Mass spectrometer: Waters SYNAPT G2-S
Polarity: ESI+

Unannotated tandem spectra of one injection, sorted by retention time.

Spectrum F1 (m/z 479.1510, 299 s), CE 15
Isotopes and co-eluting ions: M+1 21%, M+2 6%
m/e	height (%)
303.0857	100.0
177.0554	80.1
153.0190	64.3
305.1736	38.0
303.1215	34.1
165.0208	28.0
303.1647	20.2
179.0322	19.4
231.0311	16.5
231.0227	15.6
303.1720	15.2
304.1218	15.1
121.0308	13.6
206.0020	12.9
179.0370	12.6
149.0610	12.5
303.1153	11.9
264.0088	11.8
254.9420	11.7
303.1487	11.5
366.0384	10.8
180.1318	10.3

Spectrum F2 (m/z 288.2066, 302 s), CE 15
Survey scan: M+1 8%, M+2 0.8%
m/e	height (%)
191.1418	100.0
122.0948	71.2
178.0556	57.5
203.0244	57.5
137.0620	56.2
209.8740	55.0
151.0573	52.5
110.9752	51.3
240.9627	50.0
272.0966	46.2
173.0726	45.0
144.1042	43.8
188.1198	43.8
261.9979	43.8
150.9182	42.5
200.9876	42.5
206.0195	42.5
159.1190	40.0
224.0628	40.0
284.2402	40.0
179.1460	38.7
185.0796	36.3

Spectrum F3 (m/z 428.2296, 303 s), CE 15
m/e	height (%)
428.2284	100.0
255.1574	47.3
180.1022	17.9
237.1470	10.5
181.1077	10.4
361.9334	8.1
415.1713	7.4
256.1606	6.8
238.0637	6.1
142.9395	6.0
179.0107	6.0
177.0519	5.8
325.1360	5.8
295.9881	5.6
363.0123	5.4
311.0026	5.2
251.1614	5.0
340.2535	5.0
349.0864	4.7
120.0857	4.6
171.1180	4.6
221.0036	4.6

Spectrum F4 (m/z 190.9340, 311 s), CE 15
m/e	height (%)
133.0679	100.0
129.0659	32.4
158.9700	30.2
189.0672	30.2
105.0698	26.6
120.9980	24.4
151.0551	24.4
124.0462	22.1
159.1025	20.8
100.1150	19.8
148.0873	17.4
171.0844	16.3

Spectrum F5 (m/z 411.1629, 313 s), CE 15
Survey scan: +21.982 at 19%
m/e	height (%)
182.0819	100.0
191.1156	85.2
397.1908	82.0
179.0434	73.7
333.7156	73.7
394.1158	65.5
236.1387	60.7
259.1157	59.0
226.9441	55.7
125.9982	55.6
161.1295	54.1
312.0591	52.5
374.0083	52.5
147.9970	49.2
267.9821	49.2
181.9413	47.5
199.1205	47.5
234.1237	47.5
365.9768	47.5
268.8193	45.9
344.6506	45.9
224.9439	44.3

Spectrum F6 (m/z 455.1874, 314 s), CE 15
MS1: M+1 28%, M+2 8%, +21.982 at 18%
m/e	height (%)
279.1558	100.0
280.1604	8.2
137.0626	6.1
281.1686	5.2
279.1894	4.8
281.1790	4.7
310.1305	3.5
213.0623	2.6
297.0126	2.4
165.0741	2.3
119.0528	2.2
138.0694	2.2
220.0195	2.2
283.1543	2.2
237.0232	2.1

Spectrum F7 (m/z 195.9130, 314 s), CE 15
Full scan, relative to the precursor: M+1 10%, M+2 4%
m/e	height (%)
182.0740	100.0
144.0600	59.7
171.0458	57.3
141.0722	50.0
157.0641	47.7
136.9904	46.9
167.0849	45.4
132.0536	40.6
136.0748	38.2
181.0646	38.2
138.9306	35.8
100.0754	33.4
115.9651	33.4

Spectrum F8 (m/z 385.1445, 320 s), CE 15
m/e	height (%)
208.0775	100.0
254.1734	80.7
174.0890	73.8
225.1066	64.8
193.0527	63.5
251.0921	60.8
173.1008	56.8
191.0157	51.6
262.0241	50.2
302.0840	48.9
133.0648	47.6
166.0354	44.9
208.0821	44.0
123.0467	43.6
304.0931	43.6
326.8022	43.6
195.1163	42.3
308.1273	42.3
134.0594	39.7
157.9632	39.7
238.9584	39.7
301.0382	39.7

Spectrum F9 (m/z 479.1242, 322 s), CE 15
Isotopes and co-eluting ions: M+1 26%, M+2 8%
m/e	height (%)
303.0902	100.0
153.0231	22.8
304.0943	17.3
479.1184	16.3
191.0691	8.1
305.1719	6.0
165.0234	5.0
319.9875	5.0
259.1006	4.9
304.0857	4.6
151.0753	4.4
303.1555	4.2
305.0945	3.9
257.0818	3.7
345.0983	3.7
119.0160	3.6
321.0958	3.6
418.4737	3.6
266.7214	3.6
363.1151	3.6
419.0493	3.6
303.1192	3.5

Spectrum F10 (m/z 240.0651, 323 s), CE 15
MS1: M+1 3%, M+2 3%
m/e	height (%)
115.0556	100.0
134.0959	93.6
193.0533	83.9
152.9028	64.5
133.0611	51.6
150.1177	51.6
152.0640	50.0
110.9746	48.4
119.0866	48.4
183.0688	43.6
222.1138	43.6
122.9769	41.9
124.0067	41.9
147.0131	41.5
107.0877	37.1
123.0775	37.1
200.0019	37.1
169.1268	35.5
114.9497	30.6
122.0717	30.6
151.0872	30.6
179.0729	30.6

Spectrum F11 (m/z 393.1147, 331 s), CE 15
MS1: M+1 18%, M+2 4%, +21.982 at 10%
m/e	height (%)
217.0821	100.0
257.9838	72.4
161.0111	65.5
295.1241	55.2
196.9871	52.8
158.1116	50.6
277.1115	44.8
183.0012	43.7
235.0976	40.2
250.1172	40.2
324.3327	37.9
121.0481	35.6
229.1555	35.6
231.9390	35.6
325.1099	34.5
125.0504	33.3
208.1033	33.3
176.0271	32.2
221.0598	32.2
304.7082	32.2
119.0843	29.9
379.0543	29.9

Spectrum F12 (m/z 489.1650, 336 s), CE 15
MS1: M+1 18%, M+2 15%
m/e	height (%)
251.1329	100.0
270.1520	89.6
453.9052	88.0
313.1348	86.6
453.1870	73.1
313.2201	70.2
218.0465	67.2
315.0939	65.7
449.1860	61.9
241.9374	61.2
133.9835	59.7
211.1522	59.7
224.1640	59.7
162.0909	58.2
201.0940	58.2
253.1396	58.2
254.0400	58.2
376.1269	58.2
367.2545	56.7
386.1622	55.2
161.0583	53.7
317.0689	53.7

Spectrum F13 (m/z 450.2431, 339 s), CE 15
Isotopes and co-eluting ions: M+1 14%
m/e	height (%)
276.1595	100.0
123.0449	20.2
138.0919	18.8
203.0706	11.5
277.1667	8.2
274.1454	7.8
277.1594	7.5
450.2470	7.4
131.0507	4.3
277.1422	3.2
137.0622	2.9
204.0752	2.8
112.0762	2.4
154.1238	2.2
149.0605	2.1
277.1794	2.1

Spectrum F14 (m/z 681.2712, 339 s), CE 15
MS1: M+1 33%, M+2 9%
m/e	height (%)
361.0741	100.0
681.2700	43.8
362.0770	10.3
119.0128	3.2
363.0792	2.7
344.1924	2.6
566.1074	2.6
203.0532	2.5
362.0862	2.3
294.1151	2.2
296.1085	2.1

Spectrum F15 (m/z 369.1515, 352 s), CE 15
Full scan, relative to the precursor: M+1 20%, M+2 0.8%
m/e	height (%)
304.9782	100.0
237.1624	96.8
262.3206	82.2
369.1467	80.6
258.1452	74.2
195.1143	72.6
129.0709	69.4
154.0702	66.1
117.0713	62.9
137.0621	61.3
323.9767	61.3
186.0233	59.7
144.0785	58.1
151.0793	56.4
178.0786	54.8
183.0657	54.8
211.0423	53.2
243.9791	53.2
149.0645	51.6
306.0264	51.6
331.1340	51.6
129.0328	50.0

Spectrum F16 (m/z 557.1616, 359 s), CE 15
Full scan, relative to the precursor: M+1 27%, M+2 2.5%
m/e	height (%)
381.1309	100.0
383.1493	19.7
180.1000	17.6
194.9984	12.7
382.1352	12.1
380.1792	10.7
273.1534	10.5
197.1100	9.3
309.1193	9.3
267.0335	8.7
313.1531	8.7
342.1751	8.6
557.1619	8.2
365.1484	8.2
346.9360	8.0
317.2266	7.9
427.0790	7.5
443.1112	7.5
381.1720	7.3
245.1101	7.1
321.1441	7.1
272.9870	7.0

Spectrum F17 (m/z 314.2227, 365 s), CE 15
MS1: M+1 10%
m/e	height (%)
273.0805	100.0
153.0190	79.0
160.0531	73.7
143.0839	63.1
158.0977	60.5
123.1190	59.8
108.0469	57.9
253.1918	55.8
236.0327	54.7
109.1014	51.6
171.1204	50.5
202.0083	50.5
273.1516	50.5
210.1189	49.5
213.1510	49.5
119.0885	47.4
106.0775	44.2
117.0704	43.2
126.9729	43.2
197.0965	43.2
149.0970	42.1
267.1361	40.0

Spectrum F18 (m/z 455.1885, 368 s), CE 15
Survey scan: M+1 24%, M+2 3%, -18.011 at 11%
m/e	height (%)
279.1578	100.0
279.1933	65.5
280.1978	23.0
280.1591	15.8
455.1887	9.0
373.1740	5.8
281.1697	4.6
280.1651	4.3
281.1756	4.0
157.1045	3.9
274.0773	3.6
326.1023	3.6
282.1769	3.5
280.6991	3.1
353.2086	3.1
271.0439	3.0
292.0735	3.0
282.1698	2.9
367.1863	2.9
204.9753	2.8
227.1388	2.8
160.9909	2.7

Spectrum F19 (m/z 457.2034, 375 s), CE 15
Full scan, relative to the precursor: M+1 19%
m/e	height (%)
283.1875	100.0
281.1720	98.5
282.1760	15.8
457.2040	9.4
284.1917	7.5
281.2090	5.7
316.1747	4.1
281.1338	3.8
263.1676	3.5
189.1632	3.4
283.1395	3.3
286.1430	3.2
201.0548	3.1
259.1474	3.0
171.1201	2.8
209.1315	2.7
133.1032	2.7
314.1023	2.7
199.0232	2.6
281.8173	2.4
217.1560	2.0
335.1947	2.0

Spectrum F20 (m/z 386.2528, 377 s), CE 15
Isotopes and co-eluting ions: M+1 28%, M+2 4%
m/e	height (%)
169.1022	100.0
306.1083	94.2
351.2642	67.3
106.0719	62.5
236.1106	60.6
158.1116	58.6
174.0690	55.8
261.1828	53.9
214.1269	50.0
119.0856	49.0
131.0506	45.2
145.1011	45.2
180.1037	44.2
331.0464	43.3
112.9954	42.3
107.0846	41.9
138.0913	41.4
171.1172	41.4
172.1253	41.4
194.0613	40.4
351.1767	40.4
209.1172	39.9

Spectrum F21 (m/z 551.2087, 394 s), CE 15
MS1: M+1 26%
m/e	height (%)
375.1781	100.0
378.2620	34.9
377.2285	16.8
376.1812	15.8
376.2124	12.3
551.2078	7.7
358.1951	7.7
378.2294	7.5
379.2621	7.0
375.2176	6.4
376.1725	6.1
359.2164	5.5
379.2419	5.3
375.2071	5.1
376.2521	4.7
377.2193	4.5
375.9189	4.1
135.0421	4.1
374.2292	4.0
133.1007	3.8
491.1793	3.8
296.2513	3.7

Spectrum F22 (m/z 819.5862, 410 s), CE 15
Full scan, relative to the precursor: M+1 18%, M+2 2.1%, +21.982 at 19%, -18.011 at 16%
m/e	height (%)
355.2621	100.0
356.2668	83.3
253.8933	83.1
219.1769	75.4
488.1712	72.2
487.2278	57.7
219.1693	40.5
211.0423	39.2
219.1340	39.2
236.1658	38.5
238.1245	38.5
416.7838	33.8
359.1537	31.8
370.1754	31.1
656.6837	31.1
800.5521	30.4
247.1682	29.7
488.1829	29.2
368.1876	29.1
451.1946	28.4
385.3119	27.7
357.2808	27.2

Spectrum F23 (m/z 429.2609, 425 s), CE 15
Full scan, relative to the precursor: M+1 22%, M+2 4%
m/e	height (%)
429.2607	100.0
255.2106	1.7
159.1173	0.9
210.1208	0.7
427.2175	0.6
209.1198	0.6

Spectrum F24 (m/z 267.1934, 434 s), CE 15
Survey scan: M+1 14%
m/e	height (%)
167.0416	100.0
157.1033	49.0
134.0706	34.8
186.0922	34.8
136.0686	32.4
195.0698	30.8
128.0652	29.2
192.8780	29.2
197.0773	29.2
141.0728	28.4
127.8770	26.1
254.0303	26.1
181.0524	25.3
223.1509	24.5
149.0746	23.7
105.8689	22.9
193.1052	22.1
152.0642	21.3
166.9334	21.3
209.0802	20.7
209.0005	19.8
123.1165	18.2

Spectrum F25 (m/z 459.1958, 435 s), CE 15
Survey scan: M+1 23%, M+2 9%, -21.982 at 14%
m/e	height (%)
265.1507	100.0
265.1440	66.8
401.2667	51.4
283.1600	49.0
266.1482	48.7
201.0251	46.6
258.0745	39.5
287.1249	35.9
416.2401	33.2
267.1708	32.4
229.1590	29.2
286.1749	29.2
417.1314	27.7
121.1045	26.3
131.0852	25.3
209.0960	25.3
277.1635	25.3
285.1403	25.3
366.2533	25.3
263.1612	24.5
349.6933	24.5
391.2511	24.5

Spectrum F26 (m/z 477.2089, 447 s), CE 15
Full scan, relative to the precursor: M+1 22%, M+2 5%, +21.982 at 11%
m/e	height (%)
477.2075	100.0
123.0547	55.3
286.2163	26.1
436.1360	24.4
207.0776	24.0
277.1181	22.7
310.2134	21.6
304.2264	19.8
330.2041	18.2
179.1050	17.8
332.6765	17.8
301.2240	17.5
301.7540	17.5
317.2305	17.5
462.2459	17.2
304.2336	16.6
357.2373	15.8
318.2103	14.8
391.1759	14.1
201.1678	13.7
214.1304	13.7
359.0635	13.4

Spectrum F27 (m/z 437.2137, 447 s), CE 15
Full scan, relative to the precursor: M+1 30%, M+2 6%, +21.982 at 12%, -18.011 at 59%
m/e	height (%)
352.1584	100.0
254.0586	76.5
181.0317	68.3
306.2084	64.7
334.1150	62.4
419.2599	55.3
165.0911	50.6
175.1491	45.9
218.0800	45.9
263.2004	45.9
313.2197	45.9
220.1789	42.4
131.0125	38.8
194.0284	36.5
236.9964	34.0
262.1782	33.0
119.0897	31.8
124.0843	31.8
281.1501	31.8
352.1514	30.7
121.0648	30.6
219.1759	29.4

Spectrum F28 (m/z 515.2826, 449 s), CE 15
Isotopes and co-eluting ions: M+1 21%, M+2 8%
m/e	height (%)
339.2508	100.0
340.2560	15.5
515.2845	14.2
388.1276	6.5
456.1070	5.0
341.2158	4.1
439.2363	3.9
339.2265	3.9
142.9420	3.6
383.2169	3.6
341.2560	3.5
400.9137	3.1
339.2871	3.0
320.2354	2.9
339.0717	2.9
142.9379	2.9
209.1150	2.8
237.1512	2.8
428.8529	2.8
456.2261	2.8
229.1650	2.8
326.0862	2.8

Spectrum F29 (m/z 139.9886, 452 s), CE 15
m/e	height (%)
128.0650	100.0

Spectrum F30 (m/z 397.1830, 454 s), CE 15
m/e	height (%)
223.1375	100.0
149.0980	80.8
395.3184	76.7
242.9686	72.6
195.1193	71.2
277.1142	63.0
181.0440	57.5
338.8233	53.4
369.1570	53.4
368.4076	50.7
129.0239	49.3
265.1069	43.8
213.1647	42.5
279.2258	41.1
293.3119	39.7
147.1202	38.4
361.0494	38.4
217.1036	35.6
245.1744	34.3
285.1580	34.3
128.0612	32.9
275.1143	32.9

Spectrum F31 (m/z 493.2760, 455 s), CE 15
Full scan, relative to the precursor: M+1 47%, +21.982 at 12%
m/e	height (%)
493.2757	100.0
317.2061	68.4
475.2650	51.5
321.2378	29.1
435.2653	18.7
319.2241	17.4
229.1977	13.0
406.1917	12.2
476.2686	11.8
300.1985	11.1
475.2798	9.6
175.1143	9.5
440.3478	9.5
259.1348	9.0
320.2202	9.0
199.0219	8.6
116.9921	7.6
159.0171	6.9
297.1023	6.9
300.2409	6.9
338.1083	6.9
315.0988	6.7

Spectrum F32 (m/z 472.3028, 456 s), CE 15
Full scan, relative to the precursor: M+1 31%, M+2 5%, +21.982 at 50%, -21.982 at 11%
m/e	height (%)
295.2241	100.0
296.2263	23.1
296.2318	19.4
297.2321	13.2
277.1997	8.7
261.1405	8.1
369.1284	7.6
276.0431	5.7
198.0721	5.6
370.1363	5.3
268.0733	5.1
389.0798	4.7
203.0123	4.5
181.1071	4.4
277.0316	4.2
246.8452	4.0
314.1655	4.0
327.1903	4.0
278.2224	3.9
425.8133	3.9
334.1664	3.8
248.0593	3.6

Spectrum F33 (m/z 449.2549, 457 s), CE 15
m/e	height (%)
449.2511	100.0
275.1965	22.7
223.7897	16.3
393.0845	16.3
431.2394	11.8
311.9177	10.7
393.0932	10.5
151.0175	9.4
337.0198	8.6
198.0121	8.4
328.2017	8.4
426.0412	8.4
263.1079	7.9
347.1438	7.9
354.8371	7.9
295.1684	7.3
265.0293	6.9
187.1132	6.7
145.0984	6.4
258.0653	6.4
169.0186	6.2
358.7177	6.2

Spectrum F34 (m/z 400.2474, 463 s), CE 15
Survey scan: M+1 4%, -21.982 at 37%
m/e	height (%)
400.2494	100.0
392.2680	80.6
339.2286	57.0
201.1243	46.2
150.8977	40.9
247.1393	39.8
145.1010	29.0
305.1767	29.0
382.2469	29.0
203.1470	28.9
293.1013	23.6
295.1955	23.6
231.9323	22.6
328.1307	22.6
225.2251	21.5
255.2068	21.5
385.3148	21.5
170.1058	20.4
177.1274	20.4
156.0929	20.2
119.0868	19.4
333.1696	19.4

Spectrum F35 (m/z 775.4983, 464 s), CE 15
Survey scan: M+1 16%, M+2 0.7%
m/e	height (%)
656.8818	100.0
758.3957	100.0
453.2618	87.7
296.7613	83.7
495.2499	77.5
689.3335	75.5
482.0664	69.4
695.2532	65.3
392.1760	63.3
274.1466	61.2
337.8213	61.2
359.1319	59.2
482.3440	59.2
539.3844	59.2
762.5643	59.2
668.4355	55.1
118.9724	54.8
677.1996	51.0
695.0201	51.0
339.0294	49.0
639.3256	49.0
722.6816	49.0

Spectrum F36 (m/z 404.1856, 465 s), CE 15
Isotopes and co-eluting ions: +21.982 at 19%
m/e	height (%)
219.1755	100.0
203.1439	39.1
220.1770	20.1
404.1849	19.8
186.0176	16.5
143.0903	5.2
106.0738	5.1
119.0846	5.1
314.9942	4.5
349.2031	3.8
118.0651	3.6
344.7495	3.4
387.2498	3.4
187.0222	3.2
277.2975	3.2
318.7409	3.2
322.8351	3.1
380.0486	3.1
277.0615	3.0
389.0808	3.0
341.2415	2.8
133.1022	2.8

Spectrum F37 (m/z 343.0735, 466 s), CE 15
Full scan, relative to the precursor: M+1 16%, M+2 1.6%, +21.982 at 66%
m/e	height (%)
309.2189	100.0
250.0995	97.3
189.9280	91.9
212.2398	83.8
172.0895	81.1
209.8742	80.9
279.6909	78.4
223.1079	72.9
285.0925	70.3
278.9065	62.2
168.0608	59.5
330.1138	56.7
314.0953	51.4
223.0320	43.2
267.9425	43.2
133.0660	40.6
142.0762	40.6
175.1116	40.6
272.1674	40.6
343.0783	40.6

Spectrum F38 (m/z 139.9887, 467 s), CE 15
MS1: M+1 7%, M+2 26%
m/e	height (%)
100.1926	100.0

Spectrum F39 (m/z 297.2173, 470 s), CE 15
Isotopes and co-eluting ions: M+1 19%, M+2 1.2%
m/e	height (%)
273.1495	100.0
202.1669	92.3
152.0939	89.6
187.1228	87.2
197.0508	87.2
226.1089	74.4
170.0969	71.8
211.0854	66.7
140.1453	61.5
194.8670	61.5
248.0026	61.5
128.0645	48.7
221.1020	46.1
199.0671	43.6
171.1231	41.0
129.0726	38.5
224.0950	38.5

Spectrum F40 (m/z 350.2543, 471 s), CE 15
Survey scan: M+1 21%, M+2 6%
m/e	height (%)
202.0920	100.0
258.0840	92.8
262.2192	82.1
190.0966	75.0
134.1050	71.4
110.9797	67.9
172.0996	67.9
115.0971	57.1
181.0685	50.0
216.9765	50.0

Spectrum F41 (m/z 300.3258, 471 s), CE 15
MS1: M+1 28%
m/e	height (%)
163.1508	100.0
173.1326	90.2
191.0730	75.6
195.1188	61.0
252.2642	58.5
147.1186	53.7
177.0895	51.2
217.1474	46.3
214.9770	46.2
114.9859	43.9
245.0905	34.1

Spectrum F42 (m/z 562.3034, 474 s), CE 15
m/e	height (%)
562.3069	100.0
395.4401	9.0
244.1542	8.5
387.2971	8.5
537.9354	7.7
300.8829	7.1
554.5012	6.9
433.8398	6.7
156.9887	6.0
430.8167	6.0
547.3693	6.0
105.0698	5.8
299.8020	5.8
374.7212	5.8
505.2214	5.8
513.9033	5.6
135.1143	5.4
330.1009	5.4
387.2497	5.2
461.6571	5.2
547.2609	5.2
284.8120	5.0

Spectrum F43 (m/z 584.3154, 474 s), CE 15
m/e	height (%)
584.3184	100.0
577.7954	15.3
361.1834	14.5
112.8978	14.1
211.0224	12.8
442.1954	10.8
543.2634	10.8
568.5812	10.8
103.0546	9.9
502.2237	9.9
537.3312	9.9
350.4335	9.5
352.1786	9.5
488.2370	9.5
269.2049	9.1
349.9091	9.1
418.9398	9.1
272.0451	8.7
487.8742	8.7
299.0820	8.3
480.8807	8.3
524.6053	8.3

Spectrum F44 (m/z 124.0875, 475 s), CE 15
m/e	height (%)
117.1675	100.0

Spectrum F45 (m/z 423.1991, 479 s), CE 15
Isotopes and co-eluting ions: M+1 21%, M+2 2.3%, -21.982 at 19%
m/e	height (%)
257.8539	100.0
338.7858	91.5
353.2454	85.1
189.9978	72.3
343.0916	72.3
131.0876	70.2
277.9551	68.1
341.8418	55.3
199.1149	53.2
121.9032	50.5
163.1135	48.9
387.1028	48.9
121.1064	42.6
140.0671	40.4
211.1107	40.4
264.8653	40.4
158.0302	31.9
305.1925	31.9
341.1647	31.9

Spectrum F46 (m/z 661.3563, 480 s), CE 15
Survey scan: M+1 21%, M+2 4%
m/e	height (%)
650.6558	100.0
311.1732	66.2
181.0480	53.5
145.1008	49.3
426.7347	45.1
541.1791	42.3
243.1218	31.0
536.2128	31.0
643.3862	31.0
137.0237	29.6
303.9789	29.6
543.3777	28.2
347.7933	25.3
329.1340	21.1
619.1697	19.7

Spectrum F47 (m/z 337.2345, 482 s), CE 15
m/e	height (%)
337.2372	100.0
288.3563	21.2
283.7690	13.5
298.3163	13.2
171.8399	11.1
189.1275	11.1
198.9263	10.4
229.9171	8.3
246.8286	8.0
259.8245	8.0
268.2045	7.3
265.0711	6.9
180.0508	6.2
159.0887	5.9
112.1121	5.6
166.9977	5.6
169.1059	5.2
182.9936	5.2
227.1124	5.2
328.3138	5.2

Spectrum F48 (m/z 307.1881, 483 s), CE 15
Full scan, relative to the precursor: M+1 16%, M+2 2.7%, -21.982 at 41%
m/e	height (%)
106.0754	100.0
209.8721	54.9
282.7724	54.9
307.1916	53.6
193.1009	45.1
261.1437	45.1
238.0443	37.3
307.1846	34.3
250.9053	33.3
153.0716	29.4
219.0788	29.4

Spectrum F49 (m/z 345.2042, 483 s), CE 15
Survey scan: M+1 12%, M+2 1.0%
m/e	height (%)
188.0890	100.0
178.0740	84.3
303.0498	82.5
118.0729	80.0
219.1002	75.0
345.2066	65.0
178.0795	60.4
191.0347	55.0
240.7966	52.2
286.0706	47.5
302.1155	40.0
234.0314	35.0

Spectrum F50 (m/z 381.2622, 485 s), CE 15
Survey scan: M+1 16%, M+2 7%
m/e	height (%)
381.2647	100.0
377.1881	43.2
286.9625	32.4
134.1353	32.3
327.0108	31.3
120.9933	29.1
277.2117	29.1
123.9532	25.9
307.6863	25.9
373.0301	24.8
225.1602	20.5
235.8399	20.5
264.8840	20.5
274.9764	20.5
367.0010	20.5
146.9788	17.3
185.8901	17.3
229.1349	17.3
273.0408	17.3
276.7582	16.2
365.2436	15.1
372.4040	15.1

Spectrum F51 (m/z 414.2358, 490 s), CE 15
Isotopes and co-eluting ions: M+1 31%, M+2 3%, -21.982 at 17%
m/e	height (%)
414.2353	100.0
396.2250	38.1
397.2268	7.8
397.2348	5.1
329.1748	4.3
321.8716	2.4
392.1060	2.2
329.1682	2.1
188.8847	2.0
340.1995	1.8
357.2490	1.8
378.7417	1.8
181.1025	1.5
406.0932	1.2
377.2120	1.1
137.9332	1.1
272.1022	1.1
369.0768	1.1
157.1017	1.0
271.8104	1.0
340.3758	1.0
215.2288	0.9

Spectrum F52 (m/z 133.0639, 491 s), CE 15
m/e	height (%)
100.9574	100.0
126.9578	34.0
102.9530	31.9

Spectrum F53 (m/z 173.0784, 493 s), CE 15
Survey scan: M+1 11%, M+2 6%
m/e	height (%)
144.0822	100.0
140.0745	77.1
133.0640	66.7
149.0995	45.8
132.0516	31.2

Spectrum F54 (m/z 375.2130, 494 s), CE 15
m/e	height (%)
145.1006	100.0
209.1268	92.3
228.1856	74.4
125.9758	56.4
172.8902	56.4
197.8863	56.4
277.8574	53.9
359.8934	53.9
238.1649	53.5
132.0820	48.7
180.1080	48.7
238.9708	48.7
326.2178	48.7
356.1421	48.7
216.7930	46.1
221.0383	41.0
278.1143	35.9

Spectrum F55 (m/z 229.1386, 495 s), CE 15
m/e	height (%)
106.0689	100.0
111.9697	48.7
107.0585	36.5
213.0774	35.1
187.0538	32.4
156.0782	27.0
131.0207	24.3
213.1125	20.3

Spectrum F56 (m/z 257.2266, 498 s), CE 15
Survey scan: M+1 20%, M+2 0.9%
m/e	height (%)
119.0884	100.0
122.9774	93.2
222.0391	79.5
257.2240	63.6
147.0844	50.0
155.0867	50.0
177.1358	47.2
182.1063	43.2
177.8535	36.4
229.1272	36.4

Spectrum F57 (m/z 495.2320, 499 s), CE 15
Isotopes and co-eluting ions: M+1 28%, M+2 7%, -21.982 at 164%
m/e	height (%)
271.3282	100.0
184.0729	76.3
252.1008	71.0
427.2038	55.3
126.9709	52.6
138.9870	52.6
170.9971	52.3
163.1103	50.0
401.1518	50.0
333.0591	47.4
201.8626	39.5

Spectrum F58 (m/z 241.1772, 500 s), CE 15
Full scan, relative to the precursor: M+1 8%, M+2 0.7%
m/e	height (%)
173.1326	100.0
176.0277	88.1
107.0579	54.8
145.0961	52.4
163.0520	37.8

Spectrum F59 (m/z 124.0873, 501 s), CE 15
m/e	height (%)
123.0544	100.0

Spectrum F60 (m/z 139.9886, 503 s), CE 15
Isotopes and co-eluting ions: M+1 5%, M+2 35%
m/e	height (%)
139.1242	100.0
140.0676	95.5

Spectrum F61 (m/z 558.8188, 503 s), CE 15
m/e	height (%)
444.7722	100.0
533.6056	71.4
486.7708	67.9
499.2340	64.3
229.9152	62.5
268.2402	57.1
322.1093	57.1
305.2846	55.4
515.3726	53.6
363.1724	50.0
384.0430	48.2
488.2744	42.8
515.1897	42.8
201.1072	41.1
379.2994	41.1
440.4543	41.1
201.1145	40.9
523.2332	37.5
173.0789	35.7
525.2876	35.7
517.2736	33.9
433.1874	28.6

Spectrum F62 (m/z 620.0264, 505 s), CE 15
m/e	height (%)
620.0301	100.0
576.6578	28.3
577.6580	19.3
514.2665	17.4
498.9365	14.0
358.9991	12.7
517.4161	12.7
575.2451	12.7
529.2896	12.1
574.3352	11.8
411.0434	10.9
525.4676	10.6
310.1327	10.3
443.3438	9.6
459.2547	9.0
536.3256	9.0
547.3528	9.0
413.9063	8.7
459.0349	8.7
144.0832	8.4
269.9262	8.4
509.6017	8.4

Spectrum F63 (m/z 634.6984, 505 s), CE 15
m/e	height (%)
343.2343	100.0
625.0201	80.0
183.0996	73.8
333.7861	73.8
599.9691	73.8
564.9350	55.4
176.9729	53.9
613.8568	50.8
386.7460	46.1
504.3106	44.6
278.9315	43.1
294.3245	43.1
541.8563	43.1
494.5059	41.5
133.0868	39.7
264.0059	38.5
135.9923	35.4
244.8853	33.8
557.3691	33.8
576.2549	33.8
592.2947	33.8
579.2255	32.3
